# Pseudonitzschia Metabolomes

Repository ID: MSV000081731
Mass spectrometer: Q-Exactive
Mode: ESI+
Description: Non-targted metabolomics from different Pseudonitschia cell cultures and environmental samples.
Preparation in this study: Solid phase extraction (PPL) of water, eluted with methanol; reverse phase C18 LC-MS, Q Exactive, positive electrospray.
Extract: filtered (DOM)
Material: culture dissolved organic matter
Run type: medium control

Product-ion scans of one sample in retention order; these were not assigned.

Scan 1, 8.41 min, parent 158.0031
78.997=7; 97.008=43; 106.992=37; 125.003=100; 148.019=5

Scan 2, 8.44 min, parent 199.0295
78.997=3; 97.008=19; 106.992=40; 125.003=100; 148.019=4; 158.003=49; 176.014=32

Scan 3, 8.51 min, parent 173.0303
99.003=11; 122.019=62; 132.004=19; 150.014=100; 173.030=4

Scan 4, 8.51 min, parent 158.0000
78.997=6; 97.008=43; 106.992=36; 125.003=100; 148.019=4

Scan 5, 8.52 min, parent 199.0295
97.008=17; 106.992=39; 125.003=100; 148.019=4; 158.003=45; 176.014=30

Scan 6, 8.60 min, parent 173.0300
99.003=11; 122.019=65; 132.004=20; 150.014=100; 173.030=4

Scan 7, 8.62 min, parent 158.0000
78.997=6; 97.008=43; 106.992=38; 125.003=100; 148.019=4

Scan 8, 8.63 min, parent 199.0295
78.997=3; 97.008=19; 106.992=39; 125.003=100; 148.019=4; 158.003=45; 176.014=30

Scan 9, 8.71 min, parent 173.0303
99.003=11; 122.019=61; 132.004=20; 150.014=100; 173.030=4

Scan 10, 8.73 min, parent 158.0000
78.997=6; 97.008=43; 106.992=37; 125.003=100; 148.019=4

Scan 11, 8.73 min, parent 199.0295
78.997=4; 97.008=18; 106.992=39; 125.003=100; 148.019=4; 158.003=46; 176.014=32

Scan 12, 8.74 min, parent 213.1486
81.070=5; 83.086=7; 88.076=5; 121.102=5; 127.076=100; 129.048=13; 135.117=5; 139.039=11; 139.075=14; 145.043=23; 167.143=5; 179.100=6; 195.139=63; 197.111=8

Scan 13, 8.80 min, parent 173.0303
99.003=11; 122.019=62; 132.004=20; 150.014=100; 173.030=5

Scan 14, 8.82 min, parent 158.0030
78.997=7; 97.008=44; 106.992=38; 125.003=100; 148.019=4

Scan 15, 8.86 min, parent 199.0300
78.997=3; 97.008=18; 106.992=38; 125.003=100; 148.018=4; 158.003=45; 176.014=31

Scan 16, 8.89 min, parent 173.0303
99.003=10; 122.019=62; 132.004=20; 150.014=100; 173.030=4

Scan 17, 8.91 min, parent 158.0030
78.997=7; 97.008=41; 106.992=36; 125.003=100; 148.019=4

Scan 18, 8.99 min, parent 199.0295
78.997=3; 97.008=17; 106.992=39; 125.003=100; 148.019=4; 158.003=48; 176.014=32

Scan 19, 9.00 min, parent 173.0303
99.003=11; 122.019=63; 132.004=20; 150.014=100; 173.030=4

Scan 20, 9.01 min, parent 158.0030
78.997=6; 97.008=41; 106.992=36; 125.003=100; 148.019=4

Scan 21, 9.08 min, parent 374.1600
239.023=35; 257.033=32; 268.040=18; 291.127=40; 295.085=59; 307.158=100; 313.096=64; 321.138=18; 325.169=26; 333.066=28; 339.148=22; 351.080=27; 351.148=97; 369.159=93

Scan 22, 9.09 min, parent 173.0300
99.003=10; 122.019=62; 132.004=20; 150.014=100; 173.030=4

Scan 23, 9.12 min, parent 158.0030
78.997=7; 97.008=45; 106.992=38; 125.003=100; 148.019=5

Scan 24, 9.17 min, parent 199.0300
78.997=3; 97.008=18; 106.992=40; 125.003=100; 148.019=4; 158.003=46; 176.014=33

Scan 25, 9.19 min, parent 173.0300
99.003=11; 122.019=62; 132.004=19; 150.014=100; 173.030=5

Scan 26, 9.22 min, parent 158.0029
78.997=6; 97.008=43; 106.992=37; 125.003=100; 148.019=5

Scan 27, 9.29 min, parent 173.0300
99.003=11; 122.019=63; 132.004=20; 150.014=100; 173.030=5

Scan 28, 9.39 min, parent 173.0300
99.003=11; 122.019=61; 132.004=19; 150.014=100; 173.030=5

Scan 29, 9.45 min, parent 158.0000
78.997=8; 97.008=45; 106.992=36; 125.003=100; 148.019=5

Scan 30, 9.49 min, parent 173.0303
99.003=11; 122.019=64; 132.004=20; 150.014=100; 173.030=5
